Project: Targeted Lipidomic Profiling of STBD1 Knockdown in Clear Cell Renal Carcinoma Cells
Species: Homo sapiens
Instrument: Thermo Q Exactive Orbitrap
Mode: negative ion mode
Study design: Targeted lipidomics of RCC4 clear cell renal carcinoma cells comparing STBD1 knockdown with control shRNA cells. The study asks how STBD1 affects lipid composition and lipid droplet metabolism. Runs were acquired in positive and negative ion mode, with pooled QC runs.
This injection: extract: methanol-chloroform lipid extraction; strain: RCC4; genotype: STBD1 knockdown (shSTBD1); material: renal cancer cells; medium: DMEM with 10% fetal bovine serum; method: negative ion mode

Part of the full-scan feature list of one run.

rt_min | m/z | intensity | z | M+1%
0.84 | 678.804 | 3.7e4 | - | -
0.84 | 746.792 | 3.4e4 | - | -
0.84 | 251.989 | 2.5e4 | - | -
0.86 | 620.846 | 9.7e4 | - | -
0.86 | 225.113 | 6.6e4 | - | -
0.86 | 286.963 | 5.4e4 | - | -
0.86 | 400.213 | 4.4e4 | - | -
0.86 | 610.817 | 3.4e4 | - | -
0.86 | 824.809 | 3.2e4 | - | -
0.86 | 323.029 | 2.9e4 | - | -
0.92 | 342.102 | 8.1e4 | - | -
0.92 | 720.784 | 4.2e4 | - | -
0.92 | 227.129 | 4.1e4 | - | -
0.92 | 788.772 | 3.2e4 | - | -
0.92 | 510.219 | 2.6e4 | - | -
0.92 | 856.757 | 2.6e4 | - | -
0.92 | 533.238 | 2.3e4 | - | -
0.92 | 924.746 | 1.9e4 | - | -
0.95 | 568.141 | 1.8e5 | 1 | 39
0.95 | 299.099 | 1.8e5 | - | -
0.95 | 484.871 | 1.1e5 | - | -
0.95 | 511.215 | 1.1e5 | 1 | 26
0.95 | 348.896 | 8.6e4 | - | -
0.95 | 241.144 | 7.8e4 | - | -
0.95 | 311.202 | 7.7e4 | - | -
0.95 | 229.144 | 6.5e4 | - | -
0.95 | 329.234 | 6.5e4 | - | -
0.95 | 410.222 | 6.1e4 | - | -
0.95 | 568.832 | 6.1e4 | - | -
0.95 | 500.845 | 5.7e4 | - | -
0.95 | 257.140 | 5.4e4 | - | -
0.95 | 321.128 | 5.2e4 | - | -
0.95 | 652.794 | 5.1e4 | - | -
0.95 | 242.937 | 4.9e4 | - | -
0.95 | 287.144 | 4.6e4 | - | -
0.95 | 223.028 | 4.2e4 | - | -
0.95 | 213.113 | 4.0e4 | - | -
0.95 | 213.149 | 4.0e4 | - | -
0.95 | 432.857 | 3.7e4 | - | -
0.95 | 280.909 | 3.0e4 | - | -
0.95 | 271.028 | 2.7e4 | - | -
0.95 | 369.229 | 2.6e4 | - | -
0.95 | 277.145 | 2.4e4 | - | -
0.95 | 295.155 | 2.4e4 | - | -
0.95 | 258.182 | 2.3e4 | - | -
0.95 | 211.097 | 2.2e4 | - | -
0.95 | 273.128 | 2.1e4 | - | -
0.95 | 209.118 | 1.8e4 | - | -
0.97 | 834.391 | 1.5e5 | - | -
0.97 | 253.145 | 1.4e5 | - | -
0.97 | 570.120 | 1.2e5 | 1 | 48
0.97 | 209.154 | 1.0e5 | - | -
0.97 | 243.160 | 1.0e5 | - | -
0.97 | 473.283 | 9.4e4 | 1 | 42
0.97 | 903.376 | 8.5e4 | 1 | 52
0.97 | 416.884 | 8.4e4 | - | -
0.97 | 297.153 | 8.2e4 | - | -
0.97 | 529.118 | 7.1e4 | - | -
0.97 | 548.091 | 6.9e4 | - | -
0.97 | 512.114 | 6.8e4 | - | -
0.97 | 270.208 | 6.6e4 | - | -
0.97 | 377.234 | 5.8e4 | - | -
0.97 | 351.218 | 5.3e4 | - | -
0.97 | 285.207 | 5.1e4 | - | -
0.97 | 325.217 | 4.9e4 | - | -
0.97 | 475.198 | 4.6e4 | - | -
0.97 | 542.830 | 4.5e4 | - | -
0.97 | 474.842 | 4.4e4 | - | -
0.97 | 353.234 | 4.3e4 | - | -
0.97 | 558.803 | 3.8e4 | - | -
0.97 | 254.906 | 3.8e4 | - | -
0.97 | 375.218 | 3.7e4 | - | -
0.97 | 324.892 | 3.5e4 | - | -
0.97 | 359.223 | 3.4e4 | - | -
0.97 | 323.223 | 3.1e4 | - | -
0.97 | 299.187 | 2.8e4 | - | -
0.97 | 269.176 | 2.7e4 | - | -
0.97 | 207.139 | 2.6e4 | - | -
0.97 | 309.207 | 2.6e4 | - | -
0.97 | 550.088 | 2.5e4 | - | -
0.97 | 338.867 | 2.5e4 | - | -
0.97 | 269.140 | 2.5e4 | - | -
0.97 | 325.202 | 2.4e4 | - | -
0.97 | 217.144 | 2.4e4 | - | -
0.97 | 355.249 | 2.3e4 | - | -
0.97 | 406.854 | 2.3e4 | - | -
0.97 | 311.187 | 2.2e4 | - | -
0.97 | 598.850 | 2.2e4 | - | -
0.97 | 405.265 | 2.2e4 | - | -
0.97 | 267.161 | 2.1e4 | - | -
0.97 | 241.092 | 2.0e4 | - | -
0.97 | 219.087 | 1.9e4 | - | -
0.97 | 546.840 | 1.9e4 | - | -
0.97 | 344.878 | 1.8e4 | - | -
0.97 | 614.826 | 1.8e4 | - | -
0.97 | 202.116 | 1.6e4 | - | -
0.97 | 271.155 | 1.6e4 | - | -
0.97 | 414.861 | 1.5e4 | - | -
0.97 | 297.171 | 1.5e4 | - | -
0.97 | 313.166 | 1.5e4 | - | -
